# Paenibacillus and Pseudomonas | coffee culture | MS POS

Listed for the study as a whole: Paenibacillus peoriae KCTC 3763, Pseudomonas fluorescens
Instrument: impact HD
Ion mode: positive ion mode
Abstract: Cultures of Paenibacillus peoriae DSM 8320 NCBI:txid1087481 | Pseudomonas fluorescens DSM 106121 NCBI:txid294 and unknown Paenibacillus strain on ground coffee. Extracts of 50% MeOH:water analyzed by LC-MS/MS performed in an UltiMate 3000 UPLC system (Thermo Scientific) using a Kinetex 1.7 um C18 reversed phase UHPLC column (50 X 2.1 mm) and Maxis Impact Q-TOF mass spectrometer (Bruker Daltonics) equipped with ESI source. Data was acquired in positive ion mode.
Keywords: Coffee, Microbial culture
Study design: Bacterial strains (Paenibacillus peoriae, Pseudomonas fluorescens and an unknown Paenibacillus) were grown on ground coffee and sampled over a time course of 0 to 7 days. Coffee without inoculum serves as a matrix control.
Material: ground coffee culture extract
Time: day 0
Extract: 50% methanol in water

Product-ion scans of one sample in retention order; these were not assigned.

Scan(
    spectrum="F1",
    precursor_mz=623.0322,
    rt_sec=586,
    mz_array=[623.0323, 540.0032, 477.9843, 558.0154, 393.9599, 475.9880, 455.9795, 413.9666, 415.9636, 541.0045, 331.9407, 351.9480, 289.9250, 457.9772],
    intensity_array=[100.0, 80.3, 29.3, 26.5, 14.9, 14.6, 13.6, 10.6, 9.2, 8.8, 6.2, 5.7, 5.0, 4.5]
)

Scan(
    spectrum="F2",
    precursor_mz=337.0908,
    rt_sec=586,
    mz_array=[292.9687, 274.9563, 98.9312, 116.9447, 256.9444, 337.0912, 134.9585, 101.9056, 252.9518, 250.9527, 216.9251, 212.9303, 234.9425, 195.0579, 194.9194, 277.0526, 152.9757, 160.9718, 270.9571, 194.0523, 172.9102, 230.9930, 232.9415, 230.9383, 296.9636, 294.9697, 310.9849, 187.0031],
    intensity_array=[100.0, 61.7, 56.4, 30.6, 27.3, 16.8, 16.7, 16.3, 14.7, 13.3, 12.4, 11.9, 11.8, 11.1, 7.3, 7.3, 7.2, 6.1, 6.1, 5.6, 5.6, 5.4, 5.4, 5.2, 4.9, 4.4, 4.4, 4.3]
)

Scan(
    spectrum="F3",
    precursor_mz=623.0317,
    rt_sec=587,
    mz_array=[623.0324, 540.0029, 477.9841, 558.0154, 475.9883, 455.9813, 393.9604, 413.9678, 415.9651, 541.0073, 289.9257, 331.9396, 559.0201, 351.9476, 353.9423],
    intensity_array=[100.0, 76.0, 31.0, 24.2, 17.8, 14.1, 12.3, 10.6, 9.5, 8.2, 6.4, 6.1, 4.5, 4.1, 3.8]
)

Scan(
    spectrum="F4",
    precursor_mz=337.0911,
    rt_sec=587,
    mz_array=[292.9674, 116.9453, 98.9311, 274.9557, 337.0912, 256.9434, 252.9474, 119.9185, 152.9744, 130.9631, 195.0614, 134.9590, 257.0421, 250.9571, 277.0537, 160.9762, 101.9062, 230.9414, 215.9613, 214.9968, 194.9183, 234.9373, 296.9652, 190.9989, 102.9234, 236.9880, 134.9185, 270.9565],
    intensity_array=[100.0, 55.1, 50.6, 40.0, 27.9, 21.8, 18.8, 14.7, 14.5, 13.8, 12.1, 12.0, 12.0, 11.2, 10.8, 9.3, 9.0, 8.7, 8.6, 8.6, 8.2, 8.0, 7.8, 7.5, 7.0, 6.3, 6.1, 5.8]
)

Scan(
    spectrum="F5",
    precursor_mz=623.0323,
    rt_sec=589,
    mz_array=[623.0318, 540.0027, 477.9834, 558.0129, 475.9875, 393.9593, 455.9810, 415.9642, 413.9677, 541.0060, 331.9402, 351.9472, 353.9425, 289.9238, 457.9747],
    intensity_array=[100.0, 82.1, 29.9, 26.5, 15.5, 14.4, 13.5, 10.5, 10.0, 8.0, 6.6, 6.4, 5.5, 4.0, 3.9]
)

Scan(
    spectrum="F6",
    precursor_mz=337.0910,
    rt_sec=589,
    mz_array=[292.9677, 98.9305, 274.9567, 195.0603, 337.0881, 134.9577, 252.9528, 116.9459, 101.9050, 256.9393, 250.9523, 212.9310, 273.0310, 152.9730, 270.9637, 137.9353, 215.9584, 160.9837, 190.9922, 176.9098, 234.9329, 230.9931, 198.9395, 197.9438, 119.9187, 233.9949, 163.0074, 268.9755],
    intensity_array=[100.0, 68.6, 40.9, 34.7, 25.2, 23.3, 22.1, 18.4, 18.3, 17.7, 15.2, 14.4, 12.5, 11.7, 10.1, 8.6, 8.3, 7.8, 7.8, 7.7, 7.6, 7.4, 7.1, 6.9, 6.6, 6.6, 6.5, 6.4]
)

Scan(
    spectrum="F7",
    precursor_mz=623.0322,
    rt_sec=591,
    mz_array=[623.0318, 540.0027, 477.9828, 558.0143, 475.9870, 455.9804, 393.9613, 413.9679, 415.9647, 541.0058, 331.9392, 351.9456, 457.9756, 353.9435],
    intensity_array=[100.0, 87.8, 33.9, 27.8, 17.6, 16.6, 15.7, 13.1, 12.0, 8.5, 7.7, 6.2, 5.0, 4.0]
)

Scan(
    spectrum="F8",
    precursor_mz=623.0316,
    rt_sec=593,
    mz_array=[623.0325, 540.0022, 477.9839, 558.0135, 393.9610, 475.9876, 455.9794, 331.9390, 415.9620, 541.0047, 413.9677, 351.9470, 289.9250, 291.9212],
    intensity_array=[100.0, 91.9, 31.5, 30.9, 20.8, 17.4, 15.2, 10.2, 10.2, 10.1, 9.1, 8.0, 4.7, 4.4]
)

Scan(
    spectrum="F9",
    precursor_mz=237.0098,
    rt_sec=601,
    mz_array=[98.9323, 116.9477, 134.9627, 150.9380, 152.9769, 194.9784, 185.9236, 176.9619, 132.9279, 153.0100, 140.9780, 138.0331, 168.9508, 108.9202, 187.9196, 195.0656, 151.9493, 152.9375, 142.9167, 162.9206, 175.0578, 139.9698, 173.9589, 195.9230, 164.9538, 176.0799, 133.9349, 134.8861],
    intensity_array=[100.0, 58.3, 45.4, 37.0, 20.4, 17.7, 17.1, 12.1, 10.2, 9.0, 8.1, 7.8, 7.0, 6.4, 5.6, 5.6, 5.4, 5.3, 5.2, 5.1, 5.1, 5.0, 4.8, 4.8, 4.7, 4.6, 4.5, 4.5]
)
